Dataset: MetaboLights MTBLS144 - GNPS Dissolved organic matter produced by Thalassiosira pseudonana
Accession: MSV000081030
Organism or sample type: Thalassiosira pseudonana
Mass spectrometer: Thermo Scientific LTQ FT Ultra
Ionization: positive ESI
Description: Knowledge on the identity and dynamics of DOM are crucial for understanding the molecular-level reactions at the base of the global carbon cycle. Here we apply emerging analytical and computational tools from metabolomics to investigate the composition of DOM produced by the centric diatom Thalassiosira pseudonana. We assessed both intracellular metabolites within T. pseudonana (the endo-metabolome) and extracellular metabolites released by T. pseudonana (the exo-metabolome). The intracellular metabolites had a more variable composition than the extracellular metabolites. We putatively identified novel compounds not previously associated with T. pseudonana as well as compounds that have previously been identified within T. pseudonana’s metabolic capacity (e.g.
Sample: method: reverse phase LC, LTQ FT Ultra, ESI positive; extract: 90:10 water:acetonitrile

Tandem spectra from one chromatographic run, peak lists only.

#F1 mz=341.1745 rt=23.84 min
m/z;I
229.057;316
230.033;44
285.085;999
286.080;161

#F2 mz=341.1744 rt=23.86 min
m/z;I
229.053;322
230.027;51
285.091;999
286.058;180

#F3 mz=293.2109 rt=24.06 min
m/z;I
121.069;999
122.053;77
148.964;294
177.122;138
181.045;32
250.958;96
263.134;75

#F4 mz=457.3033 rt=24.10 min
m/z;I
399.078;999
410.967;88
415.124;138
416.221;101
421.217;48

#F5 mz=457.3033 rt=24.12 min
m/z;I
317.079;40
331.180;45
350.780;42
354.027;36
367.277;73
388.065;45
398.995;999
409.991;82
410.824;74
414.674;125
415.230;238
416.066;182
423.677;42
429.033;37

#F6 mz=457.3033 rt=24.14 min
m/z;I
322.740;85
372.076;66
392.896;52
397.146;109
399.238;999
409.679;90
411.001;415
412.139;123
414.668;150
415.225;362
415.922;380
416.898;119
428.149;113
434.063;49

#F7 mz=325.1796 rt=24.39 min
m/z;I
212.068;62
268.107;567
269.114;163
294.055;32
295.126;999
296.074;206
309.087;33

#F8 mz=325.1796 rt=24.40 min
m/z;I
212.053;53
268.180;516
269.084;137
294.143;32
295.113;999
296.138;178

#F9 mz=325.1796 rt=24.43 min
m/z;I
212.199;77
268.126;614
269.102;186
294.157;35
295.100;999
296.172;225

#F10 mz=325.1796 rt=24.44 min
m/z;I
212.019;92
268.079;999
269.162;186
283.728;44
294.133;38
295.138;894
296.104;187
325.180;640

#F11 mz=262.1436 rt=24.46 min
m/z;I
146.052;37
160.102;11
187.219;11
202.052;88
203.090;35
206.070;300
207.002;34
219.045;24
220.153;14
220.988;12
232.100;47
245.999;13
247.121;14
262.140;999

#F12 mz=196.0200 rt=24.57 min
m/z;I
122.976;34
133.023;49
135.123;44
138.018;43
153.983;470
154.920;999
167.081;90
175.080;33

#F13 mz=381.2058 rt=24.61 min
m/z;I
269.083;671
270.029;93
325.156;999
326.066;208

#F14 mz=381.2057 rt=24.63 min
m/z;I
269.070;672
269.990;99
325.143;999
326.117;211

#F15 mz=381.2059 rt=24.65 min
m/z;I
269.065;679
270.128;131
325.142;999
326.072;184

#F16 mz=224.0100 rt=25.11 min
m/z;I
149.073;42
168.024;46
182.171;107
182.940;999
183.937;52
196.094;140
197.183;42

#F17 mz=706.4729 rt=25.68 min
m/z;I
235.163;268
247.279;955
291.190;676
327.090;270
328.101;317
432.868;319
453.221;539
579.428;999
580.381;257
623.614;489
638.945;312
660.109;338
660.633;491
661.252;715

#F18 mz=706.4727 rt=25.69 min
m/z;I
247.147;727
261.202;305
291.293;994
292.363;337
327.254;653
343.245;430
453.188;486
579.315;999
647.134;311
648.545;324
659.847;294
661.252;994
662.244;592
669.365;410

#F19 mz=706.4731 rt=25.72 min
m/z;I
247.178;381
291.268;967
327.036;379
453.326;407
477.222;187
579.166;999
605.971;254
611.577;212
617.345;180
659.084;956
659.715;210
660.378;310
661.357;630
662.224;186

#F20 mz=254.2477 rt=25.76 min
m/z;I
107.119;47
109.097;75
111.152;64
121.110;94
125.051;43
135.092;124
137.117;58
139.110;42
149.160;162
163.170;143
219.184;999

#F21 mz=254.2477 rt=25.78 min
m/z;I
81.087;59
83.092;42
97.070;54
107.059;41
109.098;67
121.070;82
123.064;61
135.160;139
137.157;63
142.068;50
149.098;175
163.167;147
177.166;49
219.180;999

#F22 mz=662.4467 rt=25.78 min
m/z;I
247.260;388
291.358;888
335.253;174
359.284;295
491.071;347
529.385;337
544.440;143
607.229;215
615.936;274
617.296;999
618.231;223
622.230;173
625.391;223
630.450;141

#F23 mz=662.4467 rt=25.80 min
m/z;I
221.267;107
247.169;227
291.222;527
379.095;114
402.856;94
491.092;283
528.778;154
529.343;207
551.183;129
607.325;132
617.204;999
618.458;130
621.114;268
625.486;99

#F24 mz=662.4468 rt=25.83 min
m/z;I
247.257;161
291.229;999
292.284;160
425.133;144
491.316;506
551.127;185
571.777;155
581.172;155
607.358;147
614.927;178
616.216;235
617.265;486
618.206;416
620.015;139

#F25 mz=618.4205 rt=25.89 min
m/z;I
193.023;67
205.150;92
209.175;72
235.108;147
247.283;142
291.203;999
335.090;204
447.069;366
448.155;81
485.357;142
529.144;163
558.936;123
573.232;877
574.433;195

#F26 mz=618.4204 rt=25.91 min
m/z;I
191.230;116
205.889;104
265.042;116
291.154;947
335.213;163
359.053;166
447.170;296
468.128;111
529.214;196
538.952;121
548.746;137
550.914;125
571.575;121
573.230;999

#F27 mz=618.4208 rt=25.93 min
m/z;I
221.248;163
234.884;228
291.217;999
316.735;233
335.193;137
447.177;599
467.031;201
485.260;191
550.696;133
551.355;181
571.806;129
573.320;769
574.304;163
576.621;247

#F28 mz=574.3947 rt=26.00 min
m/z;I
165.186;125
177.226;96
209.180;120
247.189;175
291.157;584
315.164;129
317.019;128
318.948;432
335.120;276
359.240;240
385.182;123
403.245;569
529.166;999
529.888;126

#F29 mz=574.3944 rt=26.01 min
m/z;I
205.032;66
209.174;84
247.287;140
279.085;66
291.244;353
317.162;151
318.977;308
335.066;273
359.165;93
403.212;865
527.130;61
528.661;89
529.192;999
530.279;135

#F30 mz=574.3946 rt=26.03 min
m/z;I
208.969;138
211.127;120
247.236;384
291.201;573
316.797;173
318.868;588
321.074;108
334.871;394
403.130;929
404.312;141
485.212;150
529.226;999
530.352;160
532.995;194

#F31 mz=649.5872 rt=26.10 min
m/z;I
312.198;490
387.141;565
447.134;574
497.347;702
515.366;894
522.061;844
588.428;705
590.637;843
592.327;540
602.109;999
603.174;866
603.971;613
607.862;882
608.502;466

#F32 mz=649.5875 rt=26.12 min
m/z;I
345.088;455
418.036;443
420.651;683
423.258;602
444.408;518
511.163;695
589.250;886
602.222;482
602.800;999
607.096;550
607.989;917
608.911;514
612.564;457
614.723;517

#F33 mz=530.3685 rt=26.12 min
m/z;I
165.080;67
177.138;55
209.113;101
234.977;77
247.123;51
271.103;63
291.193;191
315.228;62
335.335;41
359.192;935
360.208;158
483.070;45
485.108;999
486.060;155

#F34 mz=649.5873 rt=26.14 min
m/z;I
186.173;999
358.311;141
388.890;167
420.063;150
424.518;134
513.689;145
579.101;155
591.891;244
602.772;273
606.816;145
608.553;224
612.775;389
613.342;205
617.197;180

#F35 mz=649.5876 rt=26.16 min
m/z;I
186.155;999
265.715;324
322.319;514
370.342;344
397.256;277
437.055;329
446.753;317
511.160;288
535.467;438
541.563;264
565.087;300
567.236;545
578.260;344
581.835;262

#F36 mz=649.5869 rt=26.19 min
m/z;I
186.171;999
219.174;400
240.919;278
323.303;254
389.237;230
414.221;207
497.415;391
512.386;215
558.848;214
580.927;295
591.304;492
603.287;450
607.969;247
608.962;575

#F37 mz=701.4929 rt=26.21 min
m/z;I
457.304;107
475.375;142
558.449;98
574.700;93
592.540;142
654.133;180
655.322;114
657.674;140
665.517;434
666.343;116
682.575;70
683.421;443
684.521;89
701.493;999

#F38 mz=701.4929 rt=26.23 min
m/z;I
473.521;268
501.312;372
573.917;434
591.752;350
617.296;318
639.376;283
643.133;314
654.099;791
656.193;516
657.606;368
665.386;919
666.502;758
683.443;999
684.403;365

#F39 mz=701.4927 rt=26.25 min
m/z;I
457.382;143
493.475;181
541.344;252
574.474;217
592.570;255
642.901;207
654.927;332
656.011;501
657.510;551
658.703;205
665.537;442
666.320;139
683.588;999
684.718;215

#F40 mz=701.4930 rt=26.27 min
m/z;I
472.983;88
501.264;136
654.092;155
654.767;186
655.363;165
656.403;208
656.966;124
657.565;213
658.500;137
659.144;98
665.316;389
666.422;330
683.505;999
684.405;143

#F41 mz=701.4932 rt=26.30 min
m/z;I
457.376;643
474.311;274
489.371;173
532.289;291
591.383;255
633.037;184
641.411;226
653.933;277
657.346;688
658.209;187
665.345;652
666.554;330
683.506;999
684.235;317

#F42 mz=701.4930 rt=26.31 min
m/z;I
431.298;106
475.482;153
540.350;108
544.342;181
591.449;188
639.497;218
655.926;154
657.438;331
658.781;172
665.011;145
665.570;321
666.461;175
683.521;999
684.611;145

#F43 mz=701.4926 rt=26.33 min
m/z;I
419.325;98
476.369;115
585.429;241
592.597;177
624.391;108
640.082;259
654.082;155
654.821;167
657.368;302
659.523;112
665.444;396
666.536;110
683.487;999
684.372;138

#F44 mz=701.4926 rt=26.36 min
m/z;I
447.430;266
457.335;128
475.355;209
523.687;196
541.333;175
546.452;177
601.121;132
654.803;355
655.518;458
657.677;390
665.411;764
666.603;205
683.524;999
684.528;422

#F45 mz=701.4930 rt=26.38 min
m/z;I
476.346;127
532.367;134
574.454;396
640.414;136
657.427;237
664.074;146
665.000;160
665.583;705
666.236;122
673.513;120
674.545;130
682.464;150
683.470;999
684.483;275

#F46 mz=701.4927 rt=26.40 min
m/z;I
474.314;307
475.104;243
565.515;218
574.410;221
591.454;193
592.507;330
639.532;264
654.699;327
655.664;325
656.381;241
657.374;849
665.472;926
667.733;227
683.401;999

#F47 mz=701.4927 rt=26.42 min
m/z;I
457.368;317
474.337;155
532.273;179
546.583;162
574.404;188
591.409;226
592.152;137
647.474;163
657.475;511
658.468;199
659.355;208
665.364;403
666.349;306
683.518;999

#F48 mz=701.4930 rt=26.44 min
m/z;I
475.199;101
493.459;88
558.388;129
573.613;75
591.467;180
639.617;144
654.139;112
657.433;444
657.945;87
659.616;145
665.468;210
666.444;100
683.436;730
701.485;999

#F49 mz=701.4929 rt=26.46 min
m/z;I
457.449;164
475.257;149
532.573;164
573.613;174
591.435;378
592.521;135
601.630;126
654.453;124
657.399;786
658.917;129
665.523;557
666.266;168
683.533;999
684.482;229

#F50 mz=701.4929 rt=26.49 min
m/z;I
235.175;136
457.413;196
591.442;353
639.588;169
640.437;130
655.689;255
656.418;172
657.461;746
658.544;359
659.451;183
665.488;497
666.401;377
683.588;999
684.617;215

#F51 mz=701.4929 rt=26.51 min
m/z;I
457.214;136
458.320;86
474.269;82
573.508;72
591.381;134
600.388;87
601.619;98
656.342;172
657.551;353
665.384;268
666.420;151
683.529;527
684.588;91
701.490;999

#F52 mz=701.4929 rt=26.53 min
m/z;I
475.449;158
574.265;240
585.295;171
591.589;358
602.245;170
655.306;296
656.109;216
657.517;451
658.461;261
659.635;188
665.106;193
665.686;510
666.458;228
683.421;999

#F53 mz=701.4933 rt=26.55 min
m/z;I
431.429;173
476.129;189
574.385;285
591.310;232
603.024;176
639.746;180
643.320;181
654.987;470
657.352;819
658.506;308
665.025;214
665.541;757
683.333;999
684.292;340

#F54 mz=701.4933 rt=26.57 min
m/z;I
457.385;136
458.270;293
474.466;113
574.773;171
591.421;221
617.298;127
639.391;173
654.957;173
657.564;286
658.498;183
665.422;494
666.610;201
683.484;999
684.552;211

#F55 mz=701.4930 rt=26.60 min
m/z;I
475.462;104
574.334;183
591.419;136
632.592;101
653.766;101
657.210;125
657.755;302
658.526;209
659.246;103
665.430;573
666.221;132
667.483;134
683.448;999
684.468;151

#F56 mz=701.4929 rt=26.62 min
m/z;I
474.459;122
475.251;161
532.758;137
574.357;194
591.362;601
600.463;121
655.042;310
657.618;121
658.498;205
665.529;724
666.466;267
683.524;999
684.347;265
685.596;138

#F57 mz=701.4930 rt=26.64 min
m/z;I
457.257;191
475.323;264
573.078;260
586.034;189
591.278;183
639.594;205
654.609;255
655.829;262
656.527;175
657.423;749
665.477;484
666.288;248
683.544;999
684.753;316

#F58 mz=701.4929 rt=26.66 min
m/z;I
445.223;133
540.316;114
591.361;259
632.495;144
653.952;195
657.535;317
658.479;233
659.424;156
664.077;108
665.494;999
666.254;179
681.861;140
683.429;893
684.624;234

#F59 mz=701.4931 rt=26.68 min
m/z;I
365.405;214
431.345;157
457.300;290
567.596;172
574.514;244
591.519;413
592.524;208
640.411;162
655.358;523
657.348;732
665.518;642
666.548;303
683.306;999
684.381;349

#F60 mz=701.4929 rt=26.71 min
m/z;I
365.309;158
376.106;152
457.271;254
591.224;363
617.519;269
655.133;171
655.780;242
656.686;161
657.529;864
660.360;149
665.052;185
665.574;431
666.661;651
683.508;999

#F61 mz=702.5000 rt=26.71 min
m/z;I
431.089;125
457.203;77
475.285;86
532.495;134
587.296;127
617.451;128
655.004;97
655.604;261
657.394;300
658.362;237
659.877;91
665.296;279
683.470;999
684.383;315

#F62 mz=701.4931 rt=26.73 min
m/z;I
474.077;163
475.320;115
573.482;160
591.407;126
639.516;133
653.749;115
654.765;127
655.466;136
657.564;370
658.305;267
659.587;114
665.506;484
666.540;354
683.476;999

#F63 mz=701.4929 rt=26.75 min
m/z;I
474.400;166
501.518;94
572.430;95
591.437;167
639.503;133
640.492;134
654.140;168
656.083;91
656.672;139
657.408;334
658.533;164
659.540;153
665.484;521
683.474;999

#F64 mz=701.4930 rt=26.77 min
m/z;I
334.337;135
396.175;142
457.229;240
591.377;397
639.437;203
641.424;157
654.001;202
655.172;396
657.452;692
658.173;157
665.605;512
666.477;296
683.524;999
684.653;200

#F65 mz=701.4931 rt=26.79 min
m/z;I
457.272;476
558.326;167
591.282;621
592.519;229
617.347;171
655.113;163
655.633;174
656.227;216
657.522;519
658.585;276
659.474;166
665.305;477
666.477;232
683.356;999

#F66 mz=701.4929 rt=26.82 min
m/z;I
457.333;139
501.514;154
533.357;144
541.351;217
584.203;135
591.320;240
639.598;135
654.857;203
655.770;177
657.467;438
658.589;229
665.436;829
683.387;999
684.372;242

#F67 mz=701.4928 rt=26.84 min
m/z;I
457.341;308
475.420;187
574.612;226
591.443;347
639.462;138
655.102;301
656.512;269
657.491;779
658.606;177
665.392;762
666.488;538
681.208;155
683.396;999
684.383;160

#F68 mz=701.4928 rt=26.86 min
m/z;I
457.258;268
474.298;124
532.458;143
574.622;189
591.623;252
637.252;140
654.198;130
657.509;557
658.556;298
665.480;745
666.461;553
667.366;164
683.523;999
684.491;270

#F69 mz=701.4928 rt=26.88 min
m/z;I
475.378;169
501.291;99
532.440;94
591.494;288
602.179;108
639.502;148
654.823;104
656.133;129
657.069;137
657.804;163
665.469;314
667.506;96
683.473;999
684.567;181

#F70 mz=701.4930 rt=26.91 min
m/z;I
458.390;175
475.390;230
574.440;283
591.506;360
656.456;478
657.479;582
658.461;276
659.446;167
661.821;180
665.020;208
665.608;435
666.276;216
683.484;999
684.586;147

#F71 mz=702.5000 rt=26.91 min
m/z;I
376.308;62
558.578;57
574.550;73
591.582;109
639.124;89
640.813;55
655.401;82
656.043;69
657.367;171
658.529;159
665.616;276
666.426;109
683.434;999
684.375;254

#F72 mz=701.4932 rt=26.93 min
m/z;I
457.441;161
501.349;173
518.378;265
574.545;272
591.391;253
601.470;153
640.288;155
657.501;267
658.835;155
665.513;416
666.441;188
683.089;184
683.603;999
684.377;387

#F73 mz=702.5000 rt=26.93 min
m/z;I
474.222;94
475.398;76
574.362;59
591.234;72
634.730;61
655.441;63
657.592;243
658.329;80
658.910;89
665.245;254
666.531;178
667.330;63
683.407;999
684.451;193

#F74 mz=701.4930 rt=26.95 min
m/z;I
574.620;129
591.524;255
639.496;225
641.563;135
653.794;224
655.573;263
657.230;420
658.571;197
659.583;183
665.237;335
665.835;268
666.581;165
683.504;999
684.552;270

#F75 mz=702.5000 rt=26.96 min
m/z;I
457.234;151
475.530;108
518.493;67
574.448;71
591.292;81
655.536;62
656.536;70
657.420;246
658.518;155
665.476;213
666.504;147
683.432;999
684.507;172
685.257;62

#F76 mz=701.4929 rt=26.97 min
m/z;I
400.230;185
457.400;321
532.442;277
591.338;188
640.701;336
654.233;198
654.937;304
656.454;239
657.548;328
658.468;411
665.355;593
666.544;294
683.581;999
684.453;223

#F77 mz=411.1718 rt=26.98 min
m/z;I
327.019;137
369.069;999
370.038;139

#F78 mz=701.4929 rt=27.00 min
m/z;I
457.372;233
474.385;145
572.199;140
573.456;187
591.526;366
617.528;166
639.572;158
655.167;235
657.477;596
659.581;199
665.489;776
666.499;347
683.393;999
684.526;211

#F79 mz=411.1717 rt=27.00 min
m/z;I
327.024;169
369.056;999
370.073;153

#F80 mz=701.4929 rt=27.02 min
m/z;I
457.245;126
475.398;177
497.690;122
529.141;124
574.485;141
591.569;133
641.571;207
654.775;130
656.467;145
657.509;492
658.524;285
665.534;711
683.420;999
684.353;218

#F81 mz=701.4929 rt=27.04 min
m/z;I
419.293;58
474.331;89
475.268;104
591.526;143
639.584;95
654.522;79
655.745;104
657.388;271
658.459;160
665.475;252
666.599;144
683.327;334
684.530;83
701.494;999

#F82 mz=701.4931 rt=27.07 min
m/z;I
431.312;112
457.290;238
474.241;120
532.340;105
591.325;308
602.576;159
639.607;151
656.326;134
657.539;210
658.455;233
665.490;478
666.332;293
683.429;999
684.298;273

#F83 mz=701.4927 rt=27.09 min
m/z;I
474.287;80
500.464;103
591.466;114
639.477;162
641.697;177
655.030;133
656.551;187
657.524;165
658.229;159
665.404;542
666.379;142
683.490;999
684.211;118
684.717;114

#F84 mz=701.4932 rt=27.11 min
m/z;I
458.114;201
532.280;132
574.521;137
591.472;241
602.535;123
639.434;353
655.214;159
657.514;533
658.422;293
665.483;641
666.444;267
681.468;227
683.412;999
684.728;140

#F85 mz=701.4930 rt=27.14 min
m/z;I
415.260;146
475.426;137
540.577;150
541.357;138
591.448;187
592.539;182
600.477;158
655.408;166
656.115;168
657.492;701
658.430;343
665.450;385
666.368;202
683.469;999

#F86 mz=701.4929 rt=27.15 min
m/z;I
457.299;104
475.474;189
574.584;103
591.635;81
617.425;122
639.793;85
643.438;84
655.089;193
657.486;215
658.390;92
665.383;375
666.439;136
683.472;999
684.485;249

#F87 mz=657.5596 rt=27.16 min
m/z;I
388.292;418
421.364;362
428.304;394
515.153;373
520.808;400
522.225;409
564.823;367
567.005;399
571.805;462
598.161;390
610.202;338
610.859;999
620.226;505
625.448;560

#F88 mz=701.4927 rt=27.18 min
m/z;I
458.251;193
501.337;146
574.462;147
591.396;183
639.584;123
653.862;171
655.184;177
655.854;98
657.457;738
658.643;278
659.318;158
665.325;567
666.272;127
683.386;999

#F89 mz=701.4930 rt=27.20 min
m/z;I
431.462;128
433.354;108
474.249;126
475.246;116
544.425;119
591.515;254
617.507;111
655.489;128
657.280;687
658.489;243
665.407;492
666.510;167
683.400;999
684.493;187

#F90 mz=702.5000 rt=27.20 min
m/z;I
431.196;132
457.440;120
541.069;88
543.884;96
591.376;272
617.350;88
639.427;96
641.407;123
656.644;129
657.623;193
665.375;228
666.600;118
683.463;999
684.418;244

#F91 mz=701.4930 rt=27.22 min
m/z;I
457.201;208
541.298;168
574.406;183
591.462;261
617.467;220
655.013;216
655.590;143
657.374;484
658.421;281
665.179;537
665.736;140
666.490;279
683.504;999
684.500;273
